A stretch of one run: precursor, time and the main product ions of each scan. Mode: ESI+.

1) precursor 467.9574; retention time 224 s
m/z	Abund
80.055	21
89.060	100
99.984	8
102.067	15
111.072	10
124.080	11
125.084	7
133.086	78
134.088	7
144.078	23
146.092	12
155.098	29
166.091	27
173.082	8
173.798	7
175.097	12
177.111	58
188.103	13
215.129	13
221.121	20
232.130	8
283.185	10

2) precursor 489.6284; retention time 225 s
m/z	Abund
81.067	8
89.060	100
102.068	8
133.086	50
134.086	10
144.077	27
146.094	10
155.094	9
166.091	45
168.104	20
175.070	8
177.114	43
186.118	9
188.102	40
199.120	11
204.076	9
221.138	17
232.130	35
249.113	8
283.141	8
309.176	10
486.284	9

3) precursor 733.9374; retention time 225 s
m/z	Abund
80.056	9
89.062	27
133.089	14
166.090	24
177.113	25
188.103	12
221.139	16
232.133	9
254.153	11
270.103	9
490.071	10
500.433	9
548.896	9
617.780	10
663.662	10
722.954	16
723.953	14
725.915	10
727.458	13
731.465	66
731.969	24
733.940	100

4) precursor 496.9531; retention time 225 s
m/z	Abund
80.054	22
89.059	100
111.073	14
117.094	17
133.085	60
138.033	16
144.076	22
146.100	19
147.039	25
150.011	14
166.089	57
177.112	30
178.115	16
188.104	41
210.118	35
221.139	38
232.128	26
236.136	21
243.160	21
254.141	23
276.160	14
298.170	15

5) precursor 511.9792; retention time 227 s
m/z	Abund
89.060	78
102.068	21
124.080	13
133.085	100
144.078	37
146.093	30
155.100	33
166.091	40
175.097	11
177.113	54
188.103	24
199.078	11
199.122	25
210.118	34
215.128	12
221.139	32
243.155	14
254.141	12
283.180	10
294.830	11
301.845	10
479.283	12

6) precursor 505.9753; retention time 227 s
m/z	Abund
80.054	24
89.059	79
102.068	17
117.087	7
124.082	20
133.085	100
144.077	8
146.094	22
155.099	59
164.102	11
166.088	10
168.114	8
177.111	70
188.104	17
199.129	8
210.115	9
221.137	28
239.149	8
254.139	16
265.168	7
353.215	7
458.010	6

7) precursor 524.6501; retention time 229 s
m/z	Abund
87.041	14
89.058	100
102.067	25
111.074	10
124.081	20
131.068	9
133.088	67
155.096	15
161.114	9
177.111	56
188.103	13
199.123	17
221.138	61
233.066	9
265.154	16
276.151	8
279.825	12
295.691	11
338.858	8
352.042	8
435.220	10
518.996	10

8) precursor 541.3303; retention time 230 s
m/z	Abund
89.060	61
133.086	100
147.039	15
166.091	19
177.112	61
178.117	11
188.105	23
190.121	10
199.125	57
207.048	19
210.111	16
212.132	13
215.123	23
221.138	41
232.132	13
237.119	13
265.164	17
286.200	12
298.671	11
309.186	13
527.990	11
535.312	19

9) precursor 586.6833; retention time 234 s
m/z	Abund
80.053	15
89.058	83
117.087	25
124.084	24
133.087	100
140.029	13
144.077	12
146.091	14
155.099	24
166.095	17
177.111	66
188.102	34
230.159	12
265.169	28
293.166	12
309.186	14
331.193	12
393.204	12
436.030	12
526.656	14
551.961	14
558.006	20

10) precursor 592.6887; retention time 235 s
m/z	Abund
87.042	24
89.060	51
111.071	9
124.082	41
131.069	10
133.085	100
144.079	12
146.093	23
155.096	15
164.104	15
166.091	15
177.113	31
178.117	15
199.127	27
212.141	10
217.107	10
221.141	21
265.164	17
276.153	9
327.197	16
364.209	13
590.307	10

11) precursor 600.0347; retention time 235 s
m/z	Abund
89.060	100
111.042	10
115.081	12
133.085	73
155.113	12
166.091	31
177.112	49
188.106	19
204.102	10
221.132	23
232.126	21
243.151	12
254.144	14
276.154	13
295.694	10
302.014	13
309.192	10
427.961	10
431.164	10
436.214	12
538.721	11
593.023	10

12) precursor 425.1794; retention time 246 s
m/z	Abund
116.075	10
117.092	10
125.099	8
133.088	10
137.081	10
171.117	10
175.135	31
232.130	9
241.103	8
245.885	10
246.110	12
264.117	12
297.016	11
297.098	9
305.082	9
305.136	28
310.084	9
310.170	11
317.182	12
339.214	18
406.291	8
425.181	100

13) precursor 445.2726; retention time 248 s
m/z	Abund
95.086	7
118.092	8
134.087	8
137.069	12
161.098	5
167.093	10
181.073	7
207.084	8
238.190	6
242.037	6
246.950	8
259.062	6
273.034	7
314.817	6
319.219	5
342.182	7
343.127	7
372.964	5
401.103	7
415.045	8
435.051	6
445.273	100

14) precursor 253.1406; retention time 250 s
m/z	Abund
116.078	9
117.956	15
127.115	10
143.071	7
149.023	17
155.974	6
157.991	6
179.024	10
193.048	8
201.862	7
206.887	8
211.015	10
212.005	7
230.924	13
239.161	16
253.143	100

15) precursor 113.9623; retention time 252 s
m/z	Abund
90.948	97
91.002	7
100.005	7
100.942	36
108.957	14
113.962	100

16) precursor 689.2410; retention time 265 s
m/z	Abund
115.958	10
142.946	13
166.082	11
243.152	12
314.300	14
387.099	10
421.895	10
432.800	11
435.240	10
468.160	11
475.167	10
480.006	12
487.274	14
515.002	15
531.283	11
627.987	10
643.942	11
645.909	10
648.987	14
667.498	14
676.140	14
689.243	100

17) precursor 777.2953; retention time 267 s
m/z	Abund
98.985	5
136.934	8
161.137	4
194.056	6
219.122	4
221.142	11
228.036	4
253.126	5
325.134	7
360.128	5
381.192	6
419.121	7
463.200	5
633.109	5
655.347	4
676.472	5
702.102	5
715.230	4
726.188	5
737.942	5
769.480	6
777.293	100

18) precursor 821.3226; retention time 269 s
m/z	Abund
161.008	6
176.879	6
177.113	9
184.119	6
254.950	5
263.184	6
364.181	5
386.083	6
387.105	8
394.960	6
433.192	6
463.244	7
466.040	8
621.321	6
630.291	8
652.859	5
752.012	7
762.259	6
780.197	7
818.381	8
818.587	5
821.318	100

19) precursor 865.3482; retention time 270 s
m/z	Abund
133.087	7
137.092	8
147.117	7
193.048	13
215.034	10
239.102	7
373.901	6
385.087	9
394.990	6
419.284	5
429.107	6
474.159	9
576.253	6
582.994	5
620.983	6
773.686	6
856.126	11
861.395	5
862.348	6
862.408	10
863.405	7
865.345	100

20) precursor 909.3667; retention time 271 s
m/z	Abund
177.111	8
239.096	7
285.083	6
287.155	6
358.061	9
385.090	15
386.087	7
388.897	7
430.127	7
468.400	9
575.955	6
653.998	8
711.094	8
823.985	12
843.245	12
848.069	8
853.186	8
856.578	6
872.325	8
885.580	9
905.429	25
909.373	100

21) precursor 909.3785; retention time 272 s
m/z	Abund
89.059	10
171.079	8
179.011	8
215.033	6
219.116	6
303.114	10
341.074	9
386.859	8
389.106	6
416.168	6
430.120	7
505.982	8
531.568	6
597.330	7
623.034	9
637.152	6
740.161	6
762.011	6
798.203	10
889.378	9
897.661	7
909.373	100

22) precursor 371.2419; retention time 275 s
m/z	Abund
117.037	9
121.099	10
131.069	7
147.058	8
161.100	11
165.130	6
173.138	9
177.009	11
204.786	6
204.983	10
223.203	8
237.153	15
245.023	7
255.983	10
288.929	9
329.144	8
342.862	16
343.170	11
347.048	7
349.009	10
364.441	9
371.239	100

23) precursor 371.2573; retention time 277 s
m/z	Abund
93.073	46
109.064	67
137.097	58
181.019	44
221.133	46
225.091	47
227.147	77
237.164	89
238.968	58
245.157	56
247.935	100
265.891	46
271.928	46
283.201	49
309.240	49
311.201	46
325.384	81
328.994	63
350.217	47
353.255	44
355.080	54
369.189	53

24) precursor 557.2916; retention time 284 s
m/z	Abund
81.037	8
117.090	23
131.068	8
175.133	25
206.775	7
233.179	10
237.075	9
269.151	9
294.821	8
296.958	7
298.177	11
301.100	7
337.213	7
347.162	8
367.227	7
373.018	7
407.307	7
425.234	7
436.708	9
485.004	9
541.395	26
557.295	100

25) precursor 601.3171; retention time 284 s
m/z	Abund
119.090	8
133.086	8
157.098	7
181.099	8
253.023	7
263.941	13
309.840	9
321.152	7
329.040	8
334.175	9
402.071	9
436.035	7
509.568	9
517.000	9
539.270	9
540.248	7
553.010	10
569.828	10
595.050	10
599.143	10
599.284	8
601.321	100

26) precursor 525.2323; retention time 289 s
m/z	Abund
87.047	6
97.068	7
107.090	6
117.068	8
133.083	7
133.099	6
145.102	12
146.071	6
146.106	7
175.093	7
225.123	6
242.277	6
371.387	11
405.196	10
428.718	8
465.201	12
465.224	13
466.206	7
521.034	6
523.220	11
523.329	9
525.236	100

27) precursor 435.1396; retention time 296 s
m/z	Abund
107.082	6
133.063	14
174.005	6
182.995	6
188.032	7
191.022	6
219.132	6
253.037	7
254.975	9
337.123	7
371.090	9
394.120	10
407.113	22
409.162	9
412.122	52
413.120	15
413.254	7
414.160	13
430.135	100
431.089	6
431.139	32
432.144	17

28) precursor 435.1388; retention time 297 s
m/z	Abund
133.066	7
219.065	6
226.943	6
231.058	7
357.196	12
367.066	9
388.095	6
393.153	7
394.339	7
407.123	26
408.121	9
409.163	8
412.071	10
412.123	63
413.119	8
414.129	7
414.162	6
430.136	100
431.138	18
432.134	24
432.173	8
433.130	7

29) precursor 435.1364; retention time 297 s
m/z	Abund
178.009	7
196.012	8
202.977	7
229.138	6
235.054	6
264.099	7
267.082	6
317.818	7
387.089	9
391.143	13
407.123	22
408.118	11
409.159	9
410.127	7
412.124	70
413.025	7
413.133	10
415.164	7
430.134	100
431.136	30
432.134	18
432.292	13

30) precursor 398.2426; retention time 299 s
m/z	Abund
105.073	4
115.960	14
116.129	5
133.969	10
149.105	6
151.982	5
216.022	5
229.939	6
230.088	6
244.988	5
275.121	6
295.978	5
336.013	6
343.072	7
355.122	5
355.991	11
356.998	6
367.003	14
376.994	5
379.252	5
387.176	6
398.239	100

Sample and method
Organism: Homo sapiens
MS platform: maXis
Study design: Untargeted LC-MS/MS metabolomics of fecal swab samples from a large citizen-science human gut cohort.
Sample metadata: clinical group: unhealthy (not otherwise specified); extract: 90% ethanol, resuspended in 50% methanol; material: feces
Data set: AmericanGut3K dataset
